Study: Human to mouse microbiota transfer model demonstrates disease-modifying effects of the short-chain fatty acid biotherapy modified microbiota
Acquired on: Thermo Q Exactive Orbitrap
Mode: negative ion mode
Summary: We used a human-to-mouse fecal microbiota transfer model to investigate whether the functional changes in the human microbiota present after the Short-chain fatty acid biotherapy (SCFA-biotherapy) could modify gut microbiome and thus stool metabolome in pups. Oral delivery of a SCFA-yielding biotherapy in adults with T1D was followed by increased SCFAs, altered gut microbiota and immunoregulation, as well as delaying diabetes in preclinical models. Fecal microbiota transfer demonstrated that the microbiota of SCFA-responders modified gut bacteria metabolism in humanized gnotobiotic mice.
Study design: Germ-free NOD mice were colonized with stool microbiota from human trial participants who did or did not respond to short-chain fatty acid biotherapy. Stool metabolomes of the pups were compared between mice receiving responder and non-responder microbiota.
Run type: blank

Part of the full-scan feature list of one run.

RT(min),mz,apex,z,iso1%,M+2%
7.78,111.0563,3.7e4,-,-,-
7.81,100.9925,4.1e4,-,-,-
7.81,924.6741,4.0e4,-,-,-
7.83,336.8960,6.9e4,-,-,-
7.84,508.8359,3.6e4,-,-,-
7.86,100.9884,8.8e4,-,-,-
7.86,825.7267,3.9e4,-,-,-
7.87,406.8701,5.9e4,-,-,-
7.87,85.9994,4.6e4,-,-,-
7.87,632.7935,3.7e4,-,-,-
7.89,197.1296,6.5e4,-,-,-
7.90,685.7769,4.1e4,-,-,-
7.92,107.0362,1.1e5,-,-,-
7.92,136.0515,7.0e4,-,-,-
7.92,662.7679,5.0e4,-,-,-
7.92,97.0405,4.4e4,-,-,-
7.94,223.1322,3.7e4,-,-,-
7.95,132.0664,4.2e4,-,-,-
7.95,439.8522,3.6e4,-,-,-
7.95,473.8586,3.6e4,-,-,-
7.97,458.8282,6.1e4,-,-,-
7.97,100.9780,4.4e4,-,-,-
7.97,144.9707,4.2e4,-,-,-
7.98,417.9751,6.3e4,-,-,-
7.98,526.8396,4.8e4,-,-,-
7.98,441.8630,4.0e4,-,-,-
8.00,495.8365,5.6e4,-,-,-
8.00,257.2391,4.2e4,-,-,-
8.03,442.8563,4.7e4,-,-,-
8.05,887.3154,5.6e4,-,-,-
8.06,750.0560,4.2e4,-,-,-
8.09,781.3522,1.4e5,1,38,-
8.09,655.5839,5.4e4,-,-,-
8.11,185.1054,9.8e4,-,-,-
8.12,616.3919,1.5e5,1,26,-
8.12,666.0736,5.9e4,-,-,-
8.12,100.9934,4.8e4,-,-,-
8.12,825.3146,4.8e4,-,-,-
8.12,228.1436,4.1e4,-,-,-
8.12,352.8936,4.0e4,-,-,-
8.12,697.0729,3.6e4,-,-,-
8.14,803.3338,7.0e4,-,-,-
8.14,708.0641,6.2e4,-,-,-
8.14,1015.2605,4.9e4,-,-,-
8.16,166.0475,1.3e5,-,-,-
8.16,719.3521,1.0e5,1,40,-
8.16,267.2329,4.1e4,-,-,-
8.19,644.0911,4.4e4,-,-,-
8.19,652.0788,4.2e4,-,-,-
8.19,602.1005,3.9e4,-,-,-
8.20,613.0930,6.3e4,2,57,-
8.20,719.0545,4.1e4,-,-,-
8.20,679.3595,4.0e4,-,-,-
8.22,655.0818,7.5e4,-,-,-
8.22,761.0465,4.8e4,-,-,-
8.22,130.0508,4.6e4,-,-,-
8.22,112.0403,3.9e4,-,-,-
8.22,741.3364,3.6e4,-,-,-
8.23,144.9708,4.8e4,-,-,-
8.23,184.9946,4.2e4,-,-,-
8.25,637.3732,4.3e4,-,-,-
8.27,909.2963,5.7e4,1,53,-
8.27,372.2216,5.5e4,-,-,-
8.27,620.7821,3.7e4,-,-,-
8.27,384.8752,3.6e4,-,-,-
8.31,96.9773,1.1e5,-,-,-
8.33,368.8852,4.5e4,-,-,-
8.36,129.0192,4.5e4,-,-,-
8.38,320.9023,5.5e4,-,-,-
8.39,420.8771,4.4e4,-,-,-
8.39,331.8936,3.8e4,-,-,-
8.39,113.0355,3.7e4,-,-,-
8.41,100.9964,5.4e4,-,-,-
8.42,540.8154,6.6e4,-,-,-
8.42,178.8151,3.7e4,-,-,-
8.45,562.7978,8.1e4,-,-,-
8.45,288.8861,5.7e4,-,-,-
8.47,439.8519,3.9e4,-,-,-
8.49,375.8682,1.3e5,-,-,-
8.49,461.8366,4.2e4,-,-,-
8.50,734.7334,7.7e4,-,-,-
8.50,405.8464,5.6e4,-,-,-
8.50,492.8325,5.2e4,-,-,-
8.50,735.7485,4.7e4,-,-,-
8.50,841.7131,4.4e4,-,-,-
8.52,361.8701,4.7e4,-,-,-
8.52,670.7587,3.9e4,-,-,-
8.53,456.8330,1.2e5,-,-,-
8.53,791.7390,4.3e4,-,-,-
8.53,668.7648,3.6e4,-,-,-
8.55,628.7693,1.1e5,-,-,-
8.55,522.8053,1.1e5,-,-,-
8.55,164.0351,1.0e5,-,-,-
8.55,576.8060,5.2e4,-,-,-
8.55,144.9708,5.1e4,-,-,-
8.57,325.9038,4.8e4,-,-,-
8.57,515.8502,4.4e4,-,-,-
8.58,168.9486,5.1e4,-,-,-
8.58,629.7840,4.8e4,-,-,-
8.58,774.7387,3.8e4,-,-,-
